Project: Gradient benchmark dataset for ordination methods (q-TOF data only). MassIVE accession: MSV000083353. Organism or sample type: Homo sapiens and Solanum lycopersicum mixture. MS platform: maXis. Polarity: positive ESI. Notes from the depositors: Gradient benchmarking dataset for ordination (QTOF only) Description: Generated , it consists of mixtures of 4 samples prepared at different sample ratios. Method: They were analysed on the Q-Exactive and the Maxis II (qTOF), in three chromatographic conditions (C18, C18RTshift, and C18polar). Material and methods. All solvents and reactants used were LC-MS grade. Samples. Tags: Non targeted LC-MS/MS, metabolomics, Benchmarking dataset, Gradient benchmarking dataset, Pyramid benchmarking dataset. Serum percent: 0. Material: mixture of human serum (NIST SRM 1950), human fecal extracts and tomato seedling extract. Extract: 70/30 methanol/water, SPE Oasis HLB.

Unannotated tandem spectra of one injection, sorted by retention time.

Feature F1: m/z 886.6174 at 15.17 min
494.3264;100, 495.3313;40, 357.2759;13, 341.2834;13, 886.6134;12, 850.5884;7, 251.1337;6, 323.2676;6, 236.0924;6, 358.2816;6, 496.3257;6, 851.6169;6, 344.1880;5, 685.4408;5, 135.1167;5, 724.5488;5, 203.1785;5, 492.3024;4, 215.1400;4, 224.8731;4, 181.0852;4, 330.1624;4

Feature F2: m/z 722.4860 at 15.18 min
685.4329;100, 495.2624;47, 551.3264;37, 607.3909;34, 663.4455;19, 552.3363;16, 496.2635;14, 439.2091;11, 608.3994;8, 664.4670;6

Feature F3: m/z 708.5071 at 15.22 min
495.2658;100, 551.3245;82, 607.3892;71, 663.4509;38, 552.3304;38, 608.3917;29, 496.2700;29, 439.2045;20, 664.4542;16, 599.5153;8, 553.3372;7, 609.3925;6, 665.4566;6, 497.2690;5, 337.2740;5, 134.9808;4, 440.2017;4

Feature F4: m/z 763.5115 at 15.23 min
184.0731;100, 101.0711;23, 185.0752;13, 102.1269;5, 464.2834;5, 186.0768;4

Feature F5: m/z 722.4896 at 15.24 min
685.4337;100, 551.3264;46, 495.2639;45, 607.3898;35, 663.4511;22, 552.3291;19, 496.2672;18, 608.3928;15, 439.1976;11, 664.4572;10

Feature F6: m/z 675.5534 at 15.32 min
357.2787;100, 339.2660;25, 435.2866;23, 358.2796;19, 193.1242;15, 265.2536;14, 215.1828;14, 590.4902;13, 321.2576;12, 311.2738;11, 261.1845;10, 221.1552;9, 495.2673;9, 551.3225;8, 247.1712;7, 153.1292;7, 195.1348;7, 177.1647;7, 312.2777;6, 283.2635;6, 591.4692;6, 184.0717;6

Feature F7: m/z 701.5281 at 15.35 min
401.2657;100, 701.5325;59, 402.2693;26, 698.5471;8, 699.5508;6, 403.2675;4

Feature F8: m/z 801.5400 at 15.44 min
801.5473;100, 521.3079;23, 337.2757;8, 522.3118;4, 521.2531;3, 685.4220;3, 313.2768;3, 799.5840;3, 499.3307;3, 127.0437;3, 119.0878;2, 799.5070;2, 339.2808;2, 758.4073;2, 499.2695;2, 465.0466;2, 608.3840;2

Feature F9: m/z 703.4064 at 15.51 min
671.3831;100, 703.4072;71, 700.5190;39, 672.3870;35, 645.3655;27, 402.2737;24, 401.2653;22, 701.5292;21, 321.2379;11, 701.4243;10, 497.2758;10, 673.3853;10, 685.3887;10, 498.2813;9, 322.2448;9, 646.3691;9, 228.1436;8, 647.3452;8, 671.3179;8, 483.2311;7, 689.3977;6, 134.9820;5

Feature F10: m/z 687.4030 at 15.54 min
685.4343;100

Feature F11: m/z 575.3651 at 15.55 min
475.3527;100, 209.0533;72, 476.3543;43, 334.2402;25, 335.2402;11, 573.4863;11, 575.3694;8, 352.2425;8, 135.1125;7, 124.0044;7, 573.4324;7, 137.0527;6, 242.2496;6, 267.1155;5, 317.1942;4, 302.2948;4, 493.3617;4

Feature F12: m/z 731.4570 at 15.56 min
687.4432;100, 134.9832;43, 621.4805;36, 686.4359;36, 619.4702;32, 729.4406;32, 688.4415;32, 731.4639;24, 599.5051;23, 600.5101;23, 597.4880;19, 620.4724;19, 622.4963;12, 598.4941;9, 133.0995;8, 689.3840;7, 728.4600;6, 475.3512;6, 289.1637;6, 451.2034;5, 119.0857;5, 323.1870;5

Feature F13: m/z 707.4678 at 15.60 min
551.3274;100, 495.2662;92, 607.3904;77, 663.4562;44, 552.3325;35, 439.2024;34, 608.3876;33, 496.2734;28, 597.4873;27, 664.4514;23, 595.4655;19, 134.9784;15, 573.4914;11, 609.3931;7, 599.5110;7, 487.3097;6, 337.2761;6, 672.3812;6, 497.2802;6, 495.1841;5, 123.1122;5, 440.2074;5

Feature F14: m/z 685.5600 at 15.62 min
685.5542;100, 573.4857;48, 574.4930;22, 261.2195;18, 313.2687;15, 95.0879;12, 169.0279;12

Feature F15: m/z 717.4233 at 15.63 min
702.4026;100, 669.4037;66, 670.4066;41, 703.4058;29, 497.2770;21, 671.4203;20, 715.5386;14, 717.4266;14, 402.2856;13, 339.2624;13, 514.2480;10, 702.3129;10, 669.3304;9, 613.3419;9, 416.3108;8, 415.3040;8, 704.4186;8, 441.1932;8, 631.4871;8, 687.4093;8, 228.1453;7, 481.2377;6

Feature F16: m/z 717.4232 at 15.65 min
702.4009;100, 669.4034;92, 670.4083;56, 703.4073;47, 497.2770;19, 671.4154;16, 416.3052;15, 687.4142;13, 402.2862;13, 715.5453;12, 704.4161;9, 717.4247;9, 655.3867;8, 481.2498;8, 498.2802;8, 441.2154;7, 688.4211;7, 228.1473;6, 514.2482;6, 214.1326;6, 613.3492;5, 403.2954;5

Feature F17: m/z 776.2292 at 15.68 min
355.0680;100, 299.0614;60, 359.0297;39, 223.0649;28, 356.0705;27, 285.0112;25, 429.0830;21, 357.0617;18, 341.0132;16, 372.0991;16, 225.0486;16, 361.0225;16, 371.1017;15, 281.0540;15, 167.0533;12, 702.3964;12, 301.0602;12, 300.0475;10, 430.0921;10, 360.0307;10, 445.1133;10, 431.0821;9

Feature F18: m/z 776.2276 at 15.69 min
355.0699;100, 299.0617;56, 223.0635;39, 356.0717;33, 359.0295;33, 285.0095;31, 371.0995;23, 225.0422;20, 357.0705;17, 429.0880;16, 300.0595;14, 281.0542;13, 360.0302;12, 341.0158;10, 297.0829;10, 430.0899;9, 167.0547;9, 266.9995;9, 224.0629;8, 301.0586;8, 373.0944;7, 149.0433;7

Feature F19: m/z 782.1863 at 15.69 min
782.1874;100, 357.0694;23, 184.0726;16, 358.0699;11, 360.0287;8, 356.0742;7, 299.0642;7, 301.0600;7, 355.0697;6, 223.0612;6, 300.0638;5, 373.0954;5, 361.0237;5, 225.0465;4, 282.0496;4, 224.0654;4, 167.0566;3, 431.0747;3, 432.0934;3, 362.0275;3, 286.0074;3, 371.1181;3

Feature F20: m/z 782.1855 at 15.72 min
782.1875;100, 357.0700;28, 184.0732;10, 301.0584;9, 356.0753;8, 358.0689;8, 225.0580;8, 355.0703;7, 300.0577;7, 299.0643;6, 285.0099;6, 302.0573;6, 287.0036;6, 361.0261;5, 359.0279;5, 430.0908;5, 373.0973;5, 223.0599;5, 359.0683;4, 286.0077;4, 360.0288;4, 224.0655;4

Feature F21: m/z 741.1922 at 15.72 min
739.5493;100, 299.0614;57, 461.2878;40, 359.0267;25, 281.0530;22, 360.0318;16, 225.0455;16, 239.0981;16, 167.0548;15, 462.2879;14, 647.4215;14, 415.0374;13, 149.0446;11, 341.0199;10, 583.3126;10, 639.3871;10, 591.3594;9, 416.0317;9, 592.3674;9, 300.0627;9, 301.0560;9, 355.0730;8

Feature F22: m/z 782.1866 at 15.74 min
782.1872;100, 357.0695;18, 356.0724;17, 355.0718;15, 184.0728;14, 301.0597;11, 299.0568;10, 146.9818;10, 285.0074;10, 361.0321;9, 225.0659;7, 149.0419;7, 372.1072;7, 780.5407;7, 287.0121;7, 300.0589;7, 358.0718;7, 362.0260;7, 360.0279;7, 167.0538;7, 223.0622;7, 779.5461;6

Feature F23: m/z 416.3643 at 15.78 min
151.0749;100, 150.0677;26, 191.1062;26, 152.0807;19, 416.3629;18, 122.0735;7, 164.0836;5, 123.0817;5

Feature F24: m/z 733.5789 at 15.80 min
357.2788;100, 619.4709;58, 621.4840;50, 134.9810;41, 359.2910;37, 620.4761;25, 731.4581;24, 597.4836;21, 221.1507;19, 249.1871;18, 358.2816;18, 599.5136;17, 598.4820;17, 453.2416;16, 598.5133;15, 161.1309;15, 203.1833;14, 600.5027;14, 622.4967;13, 360.2946;13, 135.1139;13, 263.1980;12

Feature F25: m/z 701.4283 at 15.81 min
701.4288;100, 699.5322;7, 671.3812;7, 573.4808;5, 643.5249;4, 672.3740;4, 417.2668;3, 644.5113;3, 121.0972;3, 148.9975;3, 184.0718;2, 205.1637;2, 403.2711;2

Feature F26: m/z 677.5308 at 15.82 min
377.2666;100, 677.5277;69, 549.3110;38, 605.3743;20, 378.2730;19, 551.3284;14, 495.2682;14, 493.2530;13, 439.2043;11, 661.4433;10, 607.3938;9, 606.3732;7, 552.3313;7, 662.4407;5, 437.1763;5, 550.3217;5, 496.2691;5, 674.5288;5, 323.2540;4, 675.5195;4, 617.5260;4

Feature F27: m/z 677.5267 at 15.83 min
377.2667;100, 677.5334;55, 605.3771;28, 549.3138;26, 378.2699;24, 495.2664;22, 661.4395;14, 493.2509;13, 551.3314;9, 607.3906;8, 550.3121;7, 606.3763;5, 662.4354;5, 439.2052;5, 323.2577;4

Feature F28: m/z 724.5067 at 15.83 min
685.4340;100, 686.4367;27, 551.3286;10, 661.4380;10, 495.2661;9, 607.3912;8, 605.3758;7, 549.3131;6, 663.4533;5, 493.2405;4

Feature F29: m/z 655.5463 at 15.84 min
277.2542;100, 295.2613;56, 278.2590;17, 296.2645;13, 95.0487;12, 113.0602;11, 653.5033;9, 655.5441;5, 549.3446;4

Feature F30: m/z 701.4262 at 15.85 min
701.4295;100, 699.5286;2, 643.5281;1, 573.4871;1, 671.3786;1, 403.2819;1

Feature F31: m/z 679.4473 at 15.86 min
377.2642;100, 677.5359;59, 549.3161;34, 605.3762;31, 378.2699;24, 493.2466;21, 495.2649;21, 550.3155;18, 661.4392;17, 606.3746;17, 607.3885;17, 551.3250;14, 662.4431;11, 552.3321;10, 679.4529;9, 437.1931;9, 323.2557;8, 439.2029;8, 663.4545;6, 496.2743;6, 494.2554;6, 608.3961;4

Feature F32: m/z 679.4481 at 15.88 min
377.2661;100, 677.5273;71, 495.2620;51, 605.3789;49, 549.3105;49, 511.2569;47, 493.2472;37, 551.3290;34, 401.2673;31, 439.2016;24, 567.3239;23, 378.2662;20, 550.3195;19, 607.3867;18, 606.3723;18, 661.4323;16, 663.4442;14, 496.2723;14, 512.2601;14, 494.2539;13, 662.4416;12, 623.3893;12

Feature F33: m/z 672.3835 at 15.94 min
672.3875;100, 377.2643;30, 321.2382;10, 414.2947;5, 309.2389;5, 277.2557;4, 215.1861;3, 629.3821;3, 245.0881;3

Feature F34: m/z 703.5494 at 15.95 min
701.4304;100, 703.5432;20, 403.2817;18, 404.2865;7, 701.5472;5, 573.4868;5, 595.4791;5

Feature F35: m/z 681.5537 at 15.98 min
495.2661;100, 303.2672;80, 679.5252;80, 551.3289;64, 439.1983;46, 511.2525;42, 321.2788;40, 605.3670;40, 567.3201;39, 549.3069;35, 496.2729;34, 493.2486;33, 552.3384;30, 607.3885;27, 663.4583;26, 401.2665;24, 661.4379;23, 403.2740;22, 512.2622;20, 233.1701;18, 606.3700;16, 113.0571;16

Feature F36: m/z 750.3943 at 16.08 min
709.3830;100, 711.3772;50, 710.3844;42, 148.9969;13, 627.4550;13, 712.3758;8, 475.2201;7, 263.1606;6, 622.4772;6, 748.4796;5, 133.0867;5, 463.2139;5, 453.2445;5, 473.2068;4

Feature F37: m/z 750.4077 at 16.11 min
709.3798;100, 710.3787;57, 711.3792;54, 712.3828;16, 148.9996;5, 627.4879;4, 694.3618;4

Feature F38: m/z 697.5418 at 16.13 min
697.5354;100, 695.5267;11, 417.2643;11, 401.2653;6, 233.1764;5, 153.1238;5, 165.0478;5, 235.1046;5, 287.0858;5, 591.3673;5, 607.3954;5, 197.0765;4, 345.2349;4, 263.2338;4

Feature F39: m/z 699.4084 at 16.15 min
699.4166;100, 697.5380;78, 697.4746;12, 629.4753;10, 197.0740;9, 573.4994;7, 419.2498;6, 630.4814;6, 335.2422;5, 347.2273;5, 639.4861;5, 115.1142;5, 169.0275;4, 223.0873;4, 325.2683;4, 414.2980;4, 641.5015;4, 195.1000;4, 301.1322;4, 697.4217;4, 155.0883;4

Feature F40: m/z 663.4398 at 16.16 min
495.2661;100, 551.3285;45, 439.2026;31, 496.2696;28, 552.3310;22, 607.3928;21, 608.3903;12, 383.1367;11, 440.2070;9, 663.4421;5

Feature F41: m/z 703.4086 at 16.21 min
671.3823;100, 672.3878;48, 701.4299;33, 703.4099;24, 645.3667;14, 483.2232;12, 685.4029;11, 700.4197;9, 673.3937;9, 646.3721;6, 686.4036;5, 647.3571;5, 573.4872;4, 631.3122;4, 595.4719;4

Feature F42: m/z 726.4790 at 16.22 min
685.4338;100, 686.4389;46, 647.4210;20, 648.4236;16, 687.4434;12, 591.3621;11, 535.2972;5, 592.3568;4

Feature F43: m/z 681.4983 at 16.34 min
401.2648;100, 681.5069;83, 402.2678;31, 551.3233;8, 341.2462;6, 403.2769;6, 125.0223;5, 663.4523;5, 495.2678;4, 621.4866;4

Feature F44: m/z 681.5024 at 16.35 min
401.2657;100, 681.5055;82, 402.2690;24, 125.0207;5, 495.2671;4, 551.3395;4

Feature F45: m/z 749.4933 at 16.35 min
681.5069;100, 401.2661;74, 682.5074;51, 709.3801;26, 402.2663;18, 710.3845;14, 683.5154;13, 148.9976;12, 711.3803;9, 621.4809;8, 403.2800;5, 747.4872;5, 681.4199;5

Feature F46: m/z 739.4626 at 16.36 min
681.5034;100, 401.2672;71, 682.5085;48, 683.5369;9, 401.2248;9, 402.2718;9, 737.4506;5, 737.5309;5, 253.1145;5, 647.4147;4, 624.3978;4

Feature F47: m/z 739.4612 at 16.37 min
681.5059;100, 401.2659;86, 682.5105;38, 402.2664;26, 683.5092;10, 737.5164;6, 682.4451;6, 403.2755;5, 621.3884;5, 134.9810;5, 333.1519;4, 647.4194;4

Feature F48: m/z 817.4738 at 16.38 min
681.5021;100, 401.2680;78, 682.5137;44, 153.1387;17, 402.2671;15, 683.4906;7, 681.4419;7, 253.0941;5, 261.1402;5, 814.7206;5, 179.0684;5, 672.5964;5

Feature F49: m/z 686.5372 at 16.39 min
686.5428;100, 683.5157;81, 323.2554;44, 402.2693;38, 403.2728;32, 385.2729;29, 684.5051;23, 684.5723;16, 573.4880;16, 401.2667;16, 301.2513;15, 682.5130;14, 261.2214;12, 93.0686;10, 333.1767;10, 243.0690;9, 123.0430;9, 495.2670;8, 169.0272;8, 196.1000;8, 335.1671;8, 135.1127;7

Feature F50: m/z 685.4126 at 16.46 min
683.5226;100, 321.2420;49, 573.4893;35, 682.4935;29, 402.2621;26, 574.4824;22, 401.2618;20, 621.4955;18, 261.2195;17, 335.2495;17, 223.0987;17, 669.4980;17, 682.4418;17, 313.2817;14, 322.2404;14, 237.1028;14, 403.2929;13, 195.1053;13, 615.4912;12, 623.4968;12, 239.2372;12, 361.2095;11

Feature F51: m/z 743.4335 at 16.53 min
743.4362;100, 740.5599;21, 702.3960;17, 741.4641;10, 741.5502;8, 708.5279;7, 629.4561;6, 703.3928;6, 600.5255;6, 325.2092;6, 739.5552;6, 225.0422;5, 591.3604;5, 123.0400;5, 599.4887;5, 184.9601;4, 490.2448;4, 237.1138;4, 467.2586;4

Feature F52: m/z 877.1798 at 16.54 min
541.1213;100, 542.1190;49, 467.0997;42, 543.1161;36, 359.0565;35, 433.0743;26, 468.0971;13, 434.0708;13, 615.1433;12, 137.0002;10, 469.0954;7, 368.2187;6, 319.1684;6, 434.9960;6, 360.2112;6, 361.0608;5, 355.0706;5

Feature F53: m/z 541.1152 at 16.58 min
541.1191;100, 256.2637;17, 311.2919;15, 284.2694;11, 181.0834;10, 284.2924;10, 312.2936;9, 283.2618;8, 195.0991;7, 295.1558;7, 123.0419;6, 301.0578;5, 90.9760;5, 117.9601;5, 241.0858;5, 282.2818;5, 275.2815;4

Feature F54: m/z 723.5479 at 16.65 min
723.5540;100, 685.4351;81, 445.2888;37, 686.4386;19, 148.9975;16, 446.2893;8, 361.2789;7, 721.4713;6, 551.3215;6, 597.4782;5, 495.2685;4, 605.3655;4, 595.4752;4, 661.4391;4, 496.2585;3

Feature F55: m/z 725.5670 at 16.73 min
685.4333;100, 725.5652;60, 686.4400;40, 723.5505;14, 148.9968;8, 687.4385;7, 445.2892;5, 363.2887;5

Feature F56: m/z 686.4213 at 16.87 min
401.2621;100, 684.5225;100, 402.2699;76, 683.5335;74, 403.2788;57, 99.0799;45, 109.1024;43, 355.1898;42, 237.1089;40, 251.1219;40, 179.1025;39, 624.4910;38, 573.4954;35, 574.4867;35, 684.6312;35

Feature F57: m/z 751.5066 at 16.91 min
683.5222;100, 684.5267;56, 401.2668;49, 709.3787;17, 402.2704;13, 403.2724;11, 623.4982;10, 685.5258;9, 475.2356;6, 624.4946;6, 253.1067;6, 622.4859;6, 710.3761;5, 711.3757;5, 685.4421;5, 221.1172;5, 686.5349;5, 237.1219;5, 737.5126;4

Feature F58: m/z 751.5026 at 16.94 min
683.5222;100, 401.2651;54, 684.5241;40, 402.2678;13, 685.5277;8, 403.2742;7

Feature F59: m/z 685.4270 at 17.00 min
685.4330;100, 401.2631;93, 683.5198;75, 402.2672;38, 403.2700;4
